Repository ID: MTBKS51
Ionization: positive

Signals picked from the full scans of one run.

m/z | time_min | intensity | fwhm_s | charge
155.999 | 18.02 | 4.5e1 | 4 | -
404.810 | 18.02 | 3.9e1 | 4 | -
291.869 | 18.02 | 3.4e1 | 4 | -
259.891 | 18.03 | 1.1e2 | 6 | -
297.886 | 18.03 | 8.0e1 | 5 | -
156.973 | 18.03 | 6.3e1 | 9 | -
276.900 | 18.06 | 6.4e1 | 8 | -
140.959 | 18.10 | 5.0e1 | 10 | -
145.936 | 18.15 | 4.2e1 | 7 | -
182.984 | 18.19 | 1.5e2 | 6 | -
102.015 | 18.22 | 3.4e1 | 16 | -
115.969 | 18.24 | 4.1e1 | 14 | -
111.972 | 18.26 | 6.1e1 | 11 | -
408.787 | 18.27 | 4.4e1 | 9 | -
159.970 | 18.28 | 6.4e1 | 4 | -
182.983 | 18.30 | 8.8e1 | 8 | -
145.938 | 18.30 | 5.6e1 | 9 | -
130.012 | 18.32 | 3.4e1 | 20 | -
263.870 | 18.33 | 4.1e1 | 6 | -
287.894 | 18.33 | 3.8e1 | 11 | -
142.966 | 18.39 | 6.8e1 | 18 | -
182.977 | 18.43 | 6.1e1 | 8 | -
145.934 | 18.53 | 4.7e1 | 17 | -
186.960 | 18.54 | 4.3e1 | 9 | -
158.004 | 18.55 | 4.2e1 | 4 | -
258.892 | 18.55 | 3.5e1 | 6 | -
142.968 | 18.66 | 3.7e1 | 10 | -
145.935 | 18.70 | 5.6e1 | 9 | -
146.942 | 18.71 | 5.4e1 | 19 | -
158.008 | 18.73 | 4.1e1 | 11 | 1
100.935 | 18.73 | 3.6e1 | 24 | -
145.934 | 18.80 | 4.4e1 | 7 | -
145.935 | 19.00 | 5.2e1 | 7 | -
107.954 | 19.02 | 4.1e1 | 46 | -
146.941 | 19.09 | 6.2e1 | 37 | -
135.949 | 19.26 | 7.9e1 | 55 | -
163.945 | 19.31 | 3.4e1 | 26 | -
146.944 | 19.38 | 4.7e1 | 6 | -
186.964 | 19.45 | 3.4e1 | 8 | -
